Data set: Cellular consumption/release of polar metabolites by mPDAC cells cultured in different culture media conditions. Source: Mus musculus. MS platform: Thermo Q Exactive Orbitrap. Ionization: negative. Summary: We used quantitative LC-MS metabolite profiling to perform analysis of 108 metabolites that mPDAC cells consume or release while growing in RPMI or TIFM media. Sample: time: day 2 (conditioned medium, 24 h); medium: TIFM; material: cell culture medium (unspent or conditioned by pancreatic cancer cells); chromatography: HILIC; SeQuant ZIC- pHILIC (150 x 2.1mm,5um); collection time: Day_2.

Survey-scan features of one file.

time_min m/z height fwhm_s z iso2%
7.85 173.010 8.2e4 12 - -
7.85 184.970 4.5e4 35 - -
7.85 115.005 3.7e4 17 - -
7.85 151.011 3.2e4 12 - -
7.85 150.020 2.9e4 17 - -
7.85 139.977 2.6e4 23 - -
7.85 326.991 2.4e4 14 - -
7.87 76.971 2.3e5 12 - -
7.87 166.959 7.3e4 26 - -
7.87 298.916 7.2e4 32 - -
7.87 485.138 2.9e4 11 - -
7.87 325.994 2.9e4 14 - -
7.87 108.021 2.8e4 13 - -
7.87 209.936 2.4e4 23 - -
7.87 160.951 2.2e4 34 - -
7.87 181.038 2.2e4 17 - -
7.87 346.942 2.1e4 17 - -
7.89 208.936 1.7e5 41 - -
7.89 173.058 3.9e4 13 - -
7.89 276.534 3.4e4 14 - -
7.89 200.097 2.9e4 12 - -
7.89 220.938 2.9e4 32 - -
7.89 398.876 2.8e4 28 - -
7.89 113.025 2.0e4 11 - -
7.91 210.933 7.8e4 41 - -
7.91 244.966 3.0e4 30 - -
7.91 206.952 2.7e4 10 - -
7.91 326.964 2.6e4 11 - -
7.91 151.048 2.4e4 12 - -
7.91 305.032 2.3e4 10 - -
7.91 81.046 2.2e4 35 - -
7.91 94.991 2.1e4 5 - -
7.93 191.021 1.5e5 135 - -
7.93 152.997 7.2e4 14 - -
7.93 355.069 5.0e4 8 - -
7.93 162.962 4.7e4 28 - -
7.93 197.960 3.8e4 35 - -
7.93 120.050 3.8e4 11 - -
7.93 194.942 3.2e4 36 - -
7.93 156.007 2.7e4 10 - -
7.95 187.099 1.2e5 13 1 -
7.95 282.087 9.0e4 14 - -
7.95 293.040 3.8e4 8 - -
7.95 333.137 3.3e4 8 - -
7.97 288.024 9.9e4 8 - -
7.97 94.978 8.1e4 26 - -
7.97 91.041 3.3e4 9 - -
7.99 91.031 2.7e4 30 - -
7.99 180.099 2.5e4 10 - -
7.99 340.969 2.0e4 6 - -
8.01 416.010 1.0e5 7 - -
8.01 122.977 7.5e4 37 - -
8.01 152.004 5.1e4 7 - -
8.01 283.081 2.6e4 8 - -
8.01 164.037 2.4e4 8 - -
8.03 301.128 1.2e5 12 - -
8.03 74.024 7.1e4 5 - -
8.03 340.028 5.7e4 6 - -
8.03 115.004 4.0e4 13 - -
8.03 294.024 3.4e4 6 - -
8.03 227.131 3.3e4 5 - -
8.03 338.189 3.2e4 6 - -
8.03 201.079 2.5e4 6 - -
8.03 415.013 2.4e4 6 - -
8.05 276.160 1.6e5 9 - -
8.05 503.104 1.0e5 8 - -
8.05 118.071 8.4e4 13 - -
8.05 159.480 7.3e4 5 - -
8.05 187.110 7.1e4 11 - -
8.05 238.130 6.2e4 65 - -
8.05 323.050 6.2e4 11 - -
8.05 276.014 4.9e4 8 - -
8.05 304.018 4.4e4 9 - -
8.05 199.002 2.9e4 33 - -
8.05 122.026 2.8e4 11 - -
8.05 308.114 2.7e4 6 - -
8.05 90.972 2.6e4 38 - -
8.07 230.988 2.1e5 98 - -
8.07 164.075 1.9e5 12 - -
8.07 285.123 1.3e5 14 - -
8.07 136.052 1.0e5 5 - -
8.09 236.006 2.5e5 25 - -
8.09 321.177 1.2e5 5 - -
8.09 94.984 8.8e4 21 - -
8.09 290.140 6.7e4 21 - -
8.09 468.257 3.9e4 8 - -
8.09 132.869 3.4e4 8 - -
8.11 218.054 2.4e5 20 - -
8.11 239.142 1.3e5 126 - -
8.11 335.149 9.9e4 12 - -
8.11 189.079 7.2e4 38 - -
8.11 117.930 7.0e4 53 - -
8.11 262.051 6.7e4 19 - -
8.11 165.021 6.5e4 20 - -
8.11 192.245 5.9e4 15 - -
8.11 91.948 4.9e4 11 - -
8.11 109.795 4.4e4 18 - -
8.13 417.141 1.1e5 19 - -
8.13 312.163 1.0e5 13 - -
8.13 184.063 8.2e4 73 - -
